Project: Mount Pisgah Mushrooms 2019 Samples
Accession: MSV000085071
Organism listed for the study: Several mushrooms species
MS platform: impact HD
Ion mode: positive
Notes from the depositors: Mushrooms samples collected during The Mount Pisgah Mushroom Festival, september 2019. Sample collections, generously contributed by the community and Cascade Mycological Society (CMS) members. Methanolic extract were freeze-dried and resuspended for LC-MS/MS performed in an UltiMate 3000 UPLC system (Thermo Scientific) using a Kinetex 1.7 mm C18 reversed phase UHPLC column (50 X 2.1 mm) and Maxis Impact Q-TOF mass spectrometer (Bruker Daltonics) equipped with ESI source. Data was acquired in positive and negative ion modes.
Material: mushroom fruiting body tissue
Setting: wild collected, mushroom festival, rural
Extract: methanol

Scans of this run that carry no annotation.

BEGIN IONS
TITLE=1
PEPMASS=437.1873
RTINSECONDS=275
105.0411 100
106.0462 7
107.0565 4
110.0437 5
119.0594 4
122.0697 34
123.0277 8
124.0131 17
132.0752 9
175.1299 4
184.0525 6
246.0696 12
347.1431 6
351.1702 6
365.1551 15
369.1847 6
383.1632 6
435.2295 5
437.1877 65
END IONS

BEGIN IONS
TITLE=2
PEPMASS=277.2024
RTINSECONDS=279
77.0069 17
79.0224 57
81.0386 35
91.0243 81
93.0404 95
94.0444 13
95.0562 36
97.0338 12
105.0417 100
107.0228 18
107.0576 44
108.0631 12
117.0416 16
119.0582 41
121.0748 38
123.0539 17
129.0437 14
131.0611 29
133.0759 44
135.0925 48
136.9052 22
143.0616 12
145.0767 17
147.0932 55
149.1091 29
151.0878 12
154.9192 18
159.0937 13
161.0742 12
161.1110 38
162.1148 12
163.0896 29
171.0946 17
175.1251 16
185.1117 17
277.2033 58
END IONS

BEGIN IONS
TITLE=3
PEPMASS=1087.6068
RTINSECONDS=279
120.0537 10
152.0461 17
166.0274 9
180.0445 16
180.0814 22
184.0502 24
198.0562 17
216.0699 17
228.0845 44
246.0989 9
256.0820 45
257.0861 8
264.1053 9
288.1113 54
289.1137 12
306.1209 73
307.1243 11
310.1160 11
324.1323 76
325.1347 17
337.2632 100
338.2656 17
417.3096 9
435.3206 8
494.3138 19
522.2816 16
619.2887 10
634.4091 8
650.4060 9
652.4245 9
739.4315 8
866.4984 10
884.4995 9
973.5538 7
1023.5204 16
1024.5194 9
END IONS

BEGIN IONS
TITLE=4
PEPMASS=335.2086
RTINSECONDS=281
67.0235 4
69.0349 5
79.0229 11
81.0382 33
91.0240 7
93.0412 11
95.0563 26
97.0717 4
105.0419 19
107.0584 4
109.0361 4
109.0728 20
119.0584 11
121.0740 6
123.0541 4
133.0780 13
136.9032 9
139.0860 5
147.0952 4
149.1101 11
159.0937 5
175.1313 6
177.1049 7
294.2323 7
333.1927 83
335.2088 100
END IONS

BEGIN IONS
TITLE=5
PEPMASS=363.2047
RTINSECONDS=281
81.0018 1
105.0395 1
119.0590 1
121.0014 2
123.0543 1
135.0934 2
146.0862 1
149.0700 1
165.0678 1
175.0904 1
263.1051 1
313.1633 15
314.1666 2
315.1542 1
331.1782 14
332.1830 4
333.1908 1
345.1953 2
363.2050 100
END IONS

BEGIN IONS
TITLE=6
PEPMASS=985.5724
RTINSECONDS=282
120.0538 7
138.0303 8
166.0280 17
166.0641 23
184.0402 15
202.0525 20
220.0637 31
228.0849 22
246.0961 4
256.0815 15
264.1084 5
274.0927 29
275.0972 5
292.1049 46
293.1081 7
310.1167 100
311.1203 18
335.2471 6
337.2633 5
403.3288 4
421.3398 14
422.3440 5
481.3649 6
604.3979 5
622.4101 34
623.4141 16
640.4226 5
748.4822 5
856.5072 10
857.5093 6
931.5399 19
932.5432 12
END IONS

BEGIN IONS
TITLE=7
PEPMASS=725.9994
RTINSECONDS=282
86.0661 7
114.0642 31
142.0620 100
143.0656 10
156.0792 8
171.0915 7
197.1097 11
199.1246 22
215.1210 26
225.1060 12
227.1576 6
243.1178 99
244.1206 14
255.1559 9
273.2029 16
284.1835 6
298.1996 14
308.1484 7
310.2013 8
312.2165 41
313.2194 8
326.1605 6
356.2084 6
411.2896 9
413.2322 30
414.2360 8
421.2372 7
425.3057 43
426.3095 11
439.2485 25
440.2521 7
457.2609 13
538.3934 7
552.4090 13
589.8903 7
722.5209 7
END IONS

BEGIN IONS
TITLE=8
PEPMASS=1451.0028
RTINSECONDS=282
114.0642 5
142.0620 25
199.1249 16
243.1179 7
284.1841 6
298.1997 14
310.2008 12
328.1759 30
328.2108 9
329.1788 5
356.2085 12
411.2896 4
413.2323 12
439.2493 9
441.2647 22
442.2681 5
457.2603 9
498.2568 5
512.3410 4
623.3774 4
641.3871 26
642.3915 9
710.4475 5
736.4631 7
754.4743 100
755.4773 40
756.4801 10
839.5297 15
840.5323 7
952.6163 11
953.6196 6
1065.7024 6
1451.0017 11
END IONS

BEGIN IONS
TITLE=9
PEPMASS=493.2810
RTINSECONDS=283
86.0658 5
104.0787 26
109.0015 8
114.0644 8
120.0543 10
120.9400 11
138.0306 19
142.0623 5
163.9857 11
166.0275 16
166.0649 16
184.0525 100
185.0558 6
196.1128 5
197.1091 6
202.0531 7
210.1306 5
228.0847 34
229.0889 8
256.0796 11
274.0913 8
292.1039 10
293.1511 4
310.1153 7
311.2470 6
335.2474 34
357.2305 9
453.1643 6
455.2100 19
471.1774 17
476.3063 6
END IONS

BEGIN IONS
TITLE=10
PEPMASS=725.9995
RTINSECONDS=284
86.0661 8
114.0642 32
142.0620 100
143.0652 8
156.0791 10
171.0914 5
197.1094 12
199.1248 21
215.1210 23
225.1057 12
227.1591 5
243.1177 95
244.1207 14
255.1556 9
273.2034 15
284.1837 9
298.2000 13
308.1490 7
310.2013 7
312.2165 39
313.2190 8
326.1609 5
356.2086 5
411.2894 8
413.2326 28
414.2364 7
421.2390 5
425.3062 41
426.3088 11
439.2486 23
440.2531 5
457.2602 11
538.3932 6
552.4099 13
589.8896 5
722.5219 6
END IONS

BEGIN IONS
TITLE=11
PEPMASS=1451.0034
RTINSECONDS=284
114.0639 5
142.0620 26
199.1250 17
243.1184 7
284.1832 5
298.2003 13
310.2015 12
328.1762 33
328.2094 9
329.1792 5
356.2093 13
411.2907 4
413.2326 11
427.2858 4
439.2493 9
441.2654 21
442.2675 5
457.2614 10
512.3401 4
641.3881 28
642.3905 9
710.4492 5
736.4644 7
754.4749 100
755.4785 38
756.4810 10
839.5309 16
840.5322 7
952.6163 12
953.6182 5
1065.7041 5
1451.0026 10
END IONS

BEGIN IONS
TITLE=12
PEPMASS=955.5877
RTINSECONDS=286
335.2478 10
337.2636 100
338.2667 22
476.2731 10
478.2882 14
END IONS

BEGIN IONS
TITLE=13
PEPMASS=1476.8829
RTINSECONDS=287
184.0532 71
185.0548 4
310.1157 5
337.2631 13
478.2893 6
518.3191 9
520.3373 100
521.3412 27
522.3453 5
542.3193 25
543.3216 6
1039.6820 9
1040.6907 6
1061.6597 6
1472.9889 4
1473.9813 5
END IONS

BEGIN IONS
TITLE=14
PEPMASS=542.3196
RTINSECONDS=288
86.0658 9
104.0789 10
146.9579 100
184.0523 6
228.0843 4
337.2634 60
338.2668 14
359.2458 7
481.2285 23
483.2440 52
484.2469 13
542.3187 17
END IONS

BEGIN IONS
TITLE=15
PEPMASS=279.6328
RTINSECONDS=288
81.0389 7
86.0659 27
93.0409 7
104.0794 20
107.0584 5
112.9634 9
124.9741 48
130.9751 14
135.0928 5
136.9058 9
154.9175 8
162.9247 16
166.0406 9
180.9361 17
181.0052 19
184.0526 100
185.0555 8
192.9365 6
198.9507 13
210.9505 7
216.9590 7
228.9606 6
240.0836 44
241.0871 5
END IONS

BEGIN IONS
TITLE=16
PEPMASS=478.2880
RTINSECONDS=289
228.0852 5
263.2216 4
306.2665 16
307.2708 4
337.2631 100
338.2664 25
END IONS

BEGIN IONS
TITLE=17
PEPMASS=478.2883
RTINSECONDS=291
81.0393 5
95.0563 8
109.0735 6
263.2220 4
306.2666 15
337.2633 100
338.2667 23
END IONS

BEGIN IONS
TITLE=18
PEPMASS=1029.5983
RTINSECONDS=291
120.0537 11
138.0305 10
166.0281 15
166.0641 21
180.0812 26
184.0421 19
196.0412 17
202.0524 26
214.0528 12
228.0848 46
232.0652 21
246.0976 11
250.0774 34
256.0815 39
264.1083 16
274.0935 32
288.1095 26
292.1051 50
293.1079 9
306.1223 47
310.1168 100
311.1204 17
324.1335 92
325.1372 14
421.3400 19
422.3438 8
520.3366 27
542.3193 16
622.4112 38
623.4144 16
652.4229 32
653.4253 14
856.5062 8
870.5208 14
931.5383 14
975.5673 10
END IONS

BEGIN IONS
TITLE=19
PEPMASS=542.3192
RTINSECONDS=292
86.0663 7
104.0787 40
109.0001 6
120.0542 5
146.9572 26
152.0471 10
180.0450 5
184.0504 5
206.0002 6
228.0842 17
256.0808 4
337.2628 21
338.2654 5
473.1960 4
483.2437 100
484.2462 27
485.2519 5
542.3177 14
END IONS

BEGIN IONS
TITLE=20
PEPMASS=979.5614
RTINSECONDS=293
120.0541 7
138.0302 6
166.0276 11
180.0814 26
184.0399 11
202.0522 14
206.0616 6
220.0638 19
228.0848 28
246.0963 6
256.0813 32
264.1087 12
274.0930 6
288.1101 31
289.1132 6
292.1053 8
306.1212 58
307.1246 11
324.1326 100
325.1362 18
401.3117 5
419.3250 19
420.3285 5
437.3365 7
620.3928 15
621.3980 6
638.4055 7
656.4161 7
742.4710 8
760.4807 7
850.4973 7
868.5060 12
869.5103 8
943.5380 13
944.5401 9
979.5576 5
END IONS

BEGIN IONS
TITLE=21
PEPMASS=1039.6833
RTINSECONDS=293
120.0542 5
152.0471 14
166.0639 16
180.0448 11
180.0811 8
198.0573 22
216.0685 32
228.0840 26
246.0917 6
256.0817 20
264.1029 11
274.0937 24
276.0948 8
288.1103 10
292.1046 42
293.1081 7
306.1216 25
310.1166 100
311.1190 14
324.1326 48
325.1358 6
403.3303 5
421.3401 16
520.3372 7
618.4165 9
636.4265 47
637.4301 20
654.4368 6
666.4373 8
812.5175 6
838.4940 6
856.5068 17
857.5073 9
945.5555 25
946.5571 15
963.5684 8
END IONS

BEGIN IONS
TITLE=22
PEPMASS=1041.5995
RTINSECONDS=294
120.0543 5
152.0474 16
166.0643 18
180.0448 14
198.0567 22
216.0688 35
228.0845 20
246.0953 5
256.0816 15
264.1062 7
274.0933 25
275.0967 4
276.0945 7
292.1050 44
293.1084 7
306.1216 8
310.1167 100
311.1197 17
324.1330 13
403.3288 5
421.3400 14
422.3433 4
618.4148 8
636.4267 50
637.4304 21
638.4321 5
654.4376 6
812.5153 7
838.4962 6
856.5057 21
857.5086 11
945.5552 33
946.5592 20
947.5603 6
963.5660 10
964.5681 6
END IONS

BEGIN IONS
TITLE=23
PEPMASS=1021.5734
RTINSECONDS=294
120.0543 9
138.0306 8
152.0474 11
166.0283 16
166.0641 11
180.0437 8
180.0810 30
184.0402 17
198.0571 15
202.0520 17
216.0687 18
228.0846 33
246.0965 8
256.0819 36
264.1079 15
274.0933 21
288.1099 31
292.1053 32
306.1215 63
307.1253 11
310.1164 78
311.1204 12
324.1327 100
325.1364 21
419.3236 16
421.3384 9
620.3943 16
636.4277 19
856.5060 11
868.5049 10
943.5365 9
945.5543 16
946.5571 9
963.5651 27
964.5695 14
1021.5709 27
END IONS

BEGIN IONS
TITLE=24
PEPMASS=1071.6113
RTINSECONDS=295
152.0473 15
166.0276 7
180.0447 10
180.0811 26
184.0405 8
198.0564 23
202.0507 10
206.0636 6
216.0686 24
228.0853 29
256.0823 32
264.1071 10
274.0941 10
288.1110 33
289.1123 7
292.1050 13
304.1038 7
306.1221 54
307.1237 9
310.1163 19
322.1192 12
324.1331 100
325.1361 15
340.1287 20
419.3260 9
421.3402 6
453.3309 9
636.4264 15
668.4194 9
669.4194 6
868.5115 7
945.5528 7
1009.5760 8
1063.5804 8
1064.5815 6
1067.6016 10
END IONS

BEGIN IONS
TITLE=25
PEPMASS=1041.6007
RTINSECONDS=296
120.0538 7
152.0475 21
166.0645 23
180.0448 19
198.0567 27
216.0688 39
217.0723 5
228.0848 24
246.0961 5
256.0817 17
264.1088 7
274.0940 33
276.0940 7
292.1056 49
293.1092 7
306.1211 6
310.1169 100
311.1204 17
324.1330 15
403.3299 5
421.3409 16
422.3434 4
618.4168 7
622.4134 4
636.4272 46
637.4304 20
638.4327 4
654.4374 5
794.5048 4
812.5164 6
838.4964 6
856.5061 17
857.5098 8
945.5577 22
946.5580 12
963.5689 5
END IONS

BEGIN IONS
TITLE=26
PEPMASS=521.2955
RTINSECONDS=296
104.0788 10
109.0005 14
109.0736 8
120.0543 36
127.0133 13
138.0304 7
152.0472 89
166.0285 8
166.0641 47
180.0452 33
180.0811 18
184.0528 100
198.0570 25
216.0690 27
228.0851 95
229.0881 15
246.0969 11
256.0816 36
260.0443 11
260.0695 12
264.1079 7
274.0931 21
278.0568 15
282.0677 8
291.0726 44
292.1061 27
302.0585 29
306.1215 8
310.1161 26
320.0699 26
324.1332 17
338.0803 8
377.0937 13
380.0922 7
421.3409 13
461.1187 14
END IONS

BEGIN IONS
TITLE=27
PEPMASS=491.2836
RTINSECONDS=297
109.0003 18
109.0733 6
120.0545 31
127.0131 10
138.0304 61
139.0336 6
142.0258 5
146.0366 5
156.0427 8
160.0377 8
166.0280 45
180.0811 47
181.0847 6
184.0399 19
202.0516 16
204.0826 7
206.0624 7
228.0849 100
229.0883 16
246.0960 15
256.0818 38
257.0853 6
264.1082 8
274.0934 4
288.1100 18
306.1214 25
324.1321 16
421.3412 9
END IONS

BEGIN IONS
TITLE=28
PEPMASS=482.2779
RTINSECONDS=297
103.0108 5
109.0007 30
109.0722 5
120.0545 44
127.0135 9
138.0302 72
139.0331 8
146.0363 6
156.0431 11
166.0281 45
167.0296 5
174.9793 8
180.0814 53
181.0838 7
184.0399 19
202.0524 10
204.0812 7
206.0621 5
228.0844 100
229.0877 20
246.0956 16
256.0816 34
257.0844 6
264.1093 5
288.1092 8
289.1112 4
306.1221 12
324.1334 10
331.1772 37
332.1792 8
338.2667 11
393.1959 5
421.3423 9
END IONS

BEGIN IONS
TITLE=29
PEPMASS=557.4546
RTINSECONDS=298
81.0390 4
95.0562 9
105.0416 7
107.0573 5
109.0739 6
119.0591 10
121.0744 6
131.0602 6
133.0759 6
135.0920 5
145.0769 5
147.0925 5
161.1100 7
173.1115 5
175.1267 11
189.1435 8
201.1443 4
203.1619 4
228.0848 4
265.2016 5
277.2013 4
279.2185 7
291.2180 6
303.2198 6
305.2346 5
317.2361 9
331.2510 7
375.3155 8
387.3162 5
401.3328 5
445.3245 6
459.3423 4
473.3574 5
521.4333 4
539.4444 9
557.4550 100
END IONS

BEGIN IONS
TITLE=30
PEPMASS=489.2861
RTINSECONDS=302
109.0009 18
120.0541 33
121.0578 5
127.0136 6
152.0474 100
153.0508 12
180.0446 34
180.0814 41
181.0481 5
181.0829 5
198.0568 20
204.0830 6
206.0633 6
216.0686 15
228.0850 100
229.0880 14
246.0966 14
256.0814 32
257.0838 7
264.1084 6
288.1093 12
306.1212 18
324.1323 11
421.3427 5
END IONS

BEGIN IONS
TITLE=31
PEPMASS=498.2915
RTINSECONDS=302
109.0008 19
109.0729 5
120.0543 36
127.0128 11
128.0449 9
146.0374 5
152.0471 96
153.0505 7
174.0547 6
180.0448 39
180.0809 48
181.0849 6
198.0566 24
204.0835 6
206.0617 7
216.0684 17
228.0849 100
229.0885 14
236.1322 12
246.0974 15
256.0817 44
257.0853 8
264.1083 9
274.0920 4
288.1100 17
306.1213 26
307.1250 4
324.1334 19
421.3403 8
END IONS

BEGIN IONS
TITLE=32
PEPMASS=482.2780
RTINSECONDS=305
109.0005 20
109.0730 6
120.0543 36
127.0127 10
138.0302 71
139.0334 7
146.0358 4
156.0421 8
166.0278 47
167.0310 5
180.0815 48
181.0841 6
184.0399 17
202.0517 15
204.0829 5
206.0615 7
228.0847 100
229.0881 19
246.0970 14
256.0815 37
257.0870 6
264.1077 7
288.1098 14
306.1213 14
324.1337 10
339.2758 5
421.3413 6
479.2921 8
END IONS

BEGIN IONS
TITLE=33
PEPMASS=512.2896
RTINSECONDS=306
109.0011 19
109.0731 6
120.0545 35
127.0135 9
138.0306 69
139.0329 6
156.0424 9
166.0279 62
167.0314 5
180.0813 48
181.0840 6
184.0398 25
202.0520 25
204.0830 7
206.0618 9
228.0850 100
229.0884 18
246.0967 16
256.0814 47
257.0845 9
264.1080 12
274.0943 6
288.1096 22
306.1207 31
307.1250 6
324.1332 23
325.1358 5
403.3261 4
421.3386 9
439.3497 4
END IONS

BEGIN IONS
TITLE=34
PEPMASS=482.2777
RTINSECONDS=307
109.0006 33
109.0741 9
120.0545 41
121.0577 6
127.0130 11
138.0306 71
139.0327 5
144.0425 6
146.0371 7
156.0415 9
166.0275 47
167.0317 5
180.0810 46
181.0847 5
184.0415 18
202.0524 16
204.0829 7
206.0633 9
228.0843 100
229.0880 13
246.0963 14
256.0811 43
257.0838 6
264.1084 11
274.0942 8
288.1090 11
306.1210 15
307.1247 4
323.2084 8
324.1332 16
421.3406 8
439.3494 4
447.2633 5
479.2848 15
480.2843 5
END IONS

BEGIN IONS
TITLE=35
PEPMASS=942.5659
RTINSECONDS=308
120.0543 9
180.0810 28
206.0626 6
228.0850 26
246.0972 8
256.0815 27
257.0846 4
264.1086 11
274.0934 8
288.1101 23
289.1144 4
292.1050 11
306.1211 43
307.1250 8
310.1160 14
324.1326 100
325.1357 18
421.3408 6
583.3983 4
END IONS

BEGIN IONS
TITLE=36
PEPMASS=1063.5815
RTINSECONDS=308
138.0301 8
166.0283 13
166.0643 7
184.0399 16
202.0525 16
228.0848 39
246.0957 6
250.0924 7
256.0820 33
264.1076 4
274.0930 61
292.1051 74
306.1203 9
310.1163 19
324.1329 17
325.1361 5
403.3286 18
421.3404 25
463.3503 5
481.3620 6
604.4001 14
622.4102 18
623.4121 5
682.4335 5
772.4834 8
790.4951 15
836.5146 10
854.5305 9
862.4962 6
880.5059 6
898.5158 18
973.5521 27
991.5619 15
1003.5583 7
1061.5645 6
1063.5807 100
END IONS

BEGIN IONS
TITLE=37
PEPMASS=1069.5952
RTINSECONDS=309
138.0304 10
166.0279 18
184.0402 20
202.0522 23
228.0849 76
229.0879 11
246.0965 11
250.0813 14
256.0818 65
274.0934 94
275.0969 15
288.1095 36
292.1048 100
293.1080 17
306.1212 46
310.1166 27
324.1328 17
403.3286 31
421.3401 44
422.3433 14
604.3996 17
622.4111 22
772.4827 11
790.4929 17
836.5153 11
854.5257 10
894.5223 12
898.5167 21
899.5180 12
912.5327 15
973.5498 29
974.5540 18
991.5612 16
992.5647 11
1017.5787 11
1053.5981 11
END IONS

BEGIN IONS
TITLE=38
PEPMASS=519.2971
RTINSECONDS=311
90.0251 5
109.0012 11
109.0746 5
120.0544 30
127.0129 12
138.0308 5
152.0474 100
153.0507 9
180.0447 36
180.0806 50
181.0469 5
181.0845 5
184.0529 17
198.0568 27
204.0830 6
206.0620 8
216.0687 31
228.0848 100
229.0875 15
246.0961 15
256.0811 47
257.0845 8
264.1078 9
274.0931 5
288.1093 18
289.1131 4
306.1209 32
307.1241 6
324.1321 21
421.3390 7
END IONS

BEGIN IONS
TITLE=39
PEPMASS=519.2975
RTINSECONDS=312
109.0006 22
109.0725 5
120.0543 35
127.0126 12
138.0303 27
146.0354 4
152.0472 80
153.0505 8
163.0526 4
166.0272 25
180.0449 36
180.0808 57
181.0834 6
184.0506 37
198.0570 23
199.0551 9
202.0518 23
204.0839 6
206.0621 11
216.0680 23
228.0846 100
229.0877 17
246.0964 17
256.0813 53
257.0853 7
264.1089 14
274.0934 7
288.1088 23
289.1119 5
299.1496 7
306.1209 31
307.1263 7
324.1330 30
399.2428 7
421.3405 8
422.3429 5
END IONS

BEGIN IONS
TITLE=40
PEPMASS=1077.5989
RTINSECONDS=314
152.0474 7
180.0444 5
180.0808 3
198.0567 10
216.0686 13
228.0851 17
246.0960 3
256.0816 14
274.0936 25
288.1104 6
292.1046 28
306.1202 7
310.1165 7
324.1337 12
325.1371 6
403.3284 7
421.3395 11
618.4139 7
636.4253 10
637.4283 4
696.4509 3
754.4613 3
772.4826 4
790.4946 3
836.5168 6
854.5284 6
862.4984 3
880.5081 4
898.5165 14
987.5651 15
1005.5772 9
1017.5757 7
1018.5779 4
1065.5964 3
1075.5836 6
1077.5981 100
END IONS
